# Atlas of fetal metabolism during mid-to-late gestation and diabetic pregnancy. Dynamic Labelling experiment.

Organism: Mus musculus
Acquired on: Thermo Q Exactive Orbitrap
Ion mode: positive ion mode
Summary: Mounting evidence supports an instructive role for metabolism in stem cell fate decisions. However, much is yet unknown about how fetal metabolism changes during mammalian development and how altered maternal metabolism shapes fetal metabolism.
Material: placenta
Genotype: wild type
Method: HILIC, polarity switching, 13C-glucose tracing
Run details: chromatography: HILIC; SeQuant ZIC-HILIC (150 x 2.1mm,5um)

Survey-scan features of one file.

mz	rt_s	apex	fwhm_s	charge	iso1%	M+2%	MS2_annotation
88.0760	722	9.2e4	13	-	-	-
189.1340	733	1.9e5	21	1	6	-	C7H17N4O2+
325.1591	733	1.2e5	24	1	14	-
144.1015	733	1.0e5	24	1	7	-	C7H14NO2+
161.1280	736	1.4e6	21	1	8	-	N-Methyllysine, C7H16N2O2 [M+H]+
130.0860	736	1.9e5	21	1	6	-
88.0760	754	9.9e4	28	-	-	-
322.0755	761	4.2e5	14	1	12	-	C11H16NO10+
344.0573	761	3.3e5	14	1	11	-	C11H15NNaO10+
366.0392	761	9.5e4	14	1	12	-
304.0650	761	9.3e4	14	-	-	-
130.0859	764	3.5e5	10	-	-	-	C6H12NO2+
84.0811	768	1.1e5	10	-	-	-
131.0892	771	1.4e5	10	1	5	3
112.0870	771	1.0e5	60	-	-	-
129.1019	771	9.4e4	10	-	-	-
118.0861	774	2.2e5	13	-	-	-
147.1123	777	6.2e6	20	1	0	-
130.0859	777	3.6e6	20	1	0	1	C6H12NO2+
169.0942	777	8.3e5	23	-	-	-
191.0760	777	5.6e5	23	1	6	-
84.0811	777	4.3e5	20	1	5	-
148.1156	777	4.2e5	20	1	2	-
358.1990	777	2.9e5	20	1	13	3
131.0893	777	2.6e5	13	1	3	2
129.1020	777	1.7e5	16	-	-	-
359.1625	777	1.2e5	17	1	16	-
231.0683	777	1.1e5	26	1	9	-
114.0913	784	1.3e5	43	-	-	-
118.0861	794	2.1e5	27	-	-	-
104.1070	804	2.6e5	10	1	12	-
118.0861	811	2.1e5	33	-	-	-
175.1184	814	1.0e7	27	1	7	-
176.1158	814	1.4e5	23	1	5	-
158.0919	814	1.4e5	27	1	6	-	C6H12N3O2+
197.1002	814	1.1e5	20	1	6	-
114.0912	817	1.2e5	30	-	-	-
116.0705	817	1.0e5	30	1	5	-
104.1070	821	1.2e7	13	-	-	-
104.1070	830	1.8e7	10	1	0	-
105.1103	834	9.5e5	24	1	2	-
104.1111	837	9.1e4	24	-	-	-
118.0861	847	1.7e5	20	-	-	-	C5H12NO2+
79.0216	857	1.4e5	114	-	-	-
246.1803	864	7.5e5	24	1	11	1	C11H24N3O3+
118.0861	868	1.8e5	14	-	-	-
189.1340	871	3.9e6	24	1	8	-	Homoarginine, C7H16N4O2 [M+H]+
251.1591	874	1.3e5	27	-	-	-	C10H23N2O5+
114.0913	878	1.3e5	81	-	-	-
118.0861	881	1.9e5	30	-	-	-
88.0760	894	9.9e4	37	-	-	-
118.0861	921	1.8e5	67	-	-	-
88.0760	955	9.8e4	27	-	-	-
160.0752	962	1.6e5	70	1	11	-
118.0861	985	1.6e5	20	-	-	-
114.0913	985	1.3e5	129	-	-	-
118.0861	998	1.6e5	13	-	-	-
79.0216	1005	1.4e5	160	-	-	-
118.0861	1012	1.6e5	13	-	-	-
88.0760	1018	9.8e4	66	-	-	-
128.9532	1045	1.8e5	13	-	-	-
118.0861	1048	1.5e5	50	-	-	-
118.0861	1074	1.5e5	16	-	-	-
137.0705	1084	1.5e5	13	-	-	-
79.0216	1097	1.5e5	69	-	-	-
137.0705	1101	2.6e5	16	1	7	-
118.0861	1104	1.5e5	43	-	-	-
114.0913	1107	1.2e5	49	-	-	-
88.0760	1130	1.0e5	115	-	-	-
118.0861	1140	1.5e5	33	-	-	-
128.9532	1143	1.2e5	13	-	-	-
118.0862	1163	1.4e5	26	-	-	-
128.9532	1189	1.3e5	75	-	-	-
114.0913	1189	1.2e5	26	-	-	-
88.0760	1189	1.0e5	46	-	-	-
88.0760	1199	9.5e4	13	-	-	-
118.0861	1205	1.4e5	69	-	-	-
114.0913	1205	1.2e5	16	-	-	-
88.0760	1212	9.3e4	13	-	-	-
114.0913	1228	1.2e5	23	-	-	-
143.0392	1238	2.9e5	438	-	-	-
88.0760	1244	9.6e4	82	-	-	-
114.0913	1251	1.1e5	39	-	-	-
119.0395	1254	9.9e4	82	-	-	-
119.0395	1267	1.0e5	13	-	-	-
114.0913	1274	1.3e5	69	-	-	-
118.0862	1277	1.4e5	46	-	-	-
120.0234	1284	1.8e5	410	-	-	-
119.0395	1294	1.0e5	82	1	3	-
250.0500	1300	1.3e5	488	-	-	-	C7H17KNO4S+
79.0216	1310	1.7e5	206	-	-	-
194.0840	1323	3.1e5	398	1	8	6	C7H16NO3S+
239.1381	1323	1.4e5	535	-	-	-	C12H19N2O3+
79.0216	1326	1.8e5	83	-	-	-
88.0760	1326	9.8e4	39	-	-	-
114.0913	1353	1.1e5	23	-	-	-
446.8446	1372	1.4e5	20	-	-	-
234.0762	1379	9.6e5	295	1	7	4
212.0323	1379	1.1e5	27	-	-	-
276.1947	1382	1.4e6	13	1	19	-	C17H26NO2+
316.1869	1382	3.0e5	13	1	17	-
290.2676	1382	2.3e5	13	-	-	-	C16H36NO3+
405.1977	1382	1.8e5	13	1	20	-
365.2054	1382	1.2e5	13	1	20	-
275.2569	1382	1.1e5	10	-	-	-
383.2158	1382	1.1e5	16	1	19	-
234.1843	1382	9.4e4	13	-	-	-
149.0229	1385	7.8e5	13	1	8	-
172.1326	1385	3.0e5	17	1	9	-	C9H18NO2+
228.1950	1385	2.9e5	13	1	14	-	C13H26NO2+
313.1419	1385	2.6e5	13	1	18	-
258.2781	1385	2.3e5	13	1	14	-
230.2469	1385	2.2e5	13	-	-	-
205.0853	1385	2.1e5	13	1	13	-
109.1012	1385	1.8e5	17	1	10	-	C8H13+
114.0912	1385	1.4e5	192	-	-	-
91.0545	1385	1.4e5	13	-	-	-
155.1061	1385	1.2e5	17	1	10	-
140.9710	1385	9.4e4	40	-	-	-
338.3401	1389	9.0e5	13	1	23	-	FA 22:1 amide, C22H43NO [M+H]+
279.0921	1389	8.3e5	13	1	19	-
256.2624	1389	2.0e5	13	1	16	-
237.1951	1389	1.0e5	17	1	12	-
113.1153	1392	2.5e5	51	-	-	-
88.0760	1395	1.3e5	130	-	-	-
202.1794	1399	1.5e5	37	1	13	-
663.4507	1402	1.3e5	24	1	49	12
118.0861	1409	1.4e5	41	-	-	-
118.0861	1464	1.4e5	35	-	-	-
79.0216	1530	1.2e5	132	-	-	-
118.0862	1551	1.3e5	45	-	-	-
88.0760	1585	9.3e4	120	-	-	-
118.0861	1605	1.4e5	51	-	-	-
113.1155	1653	3.7e5	17	-	-	-
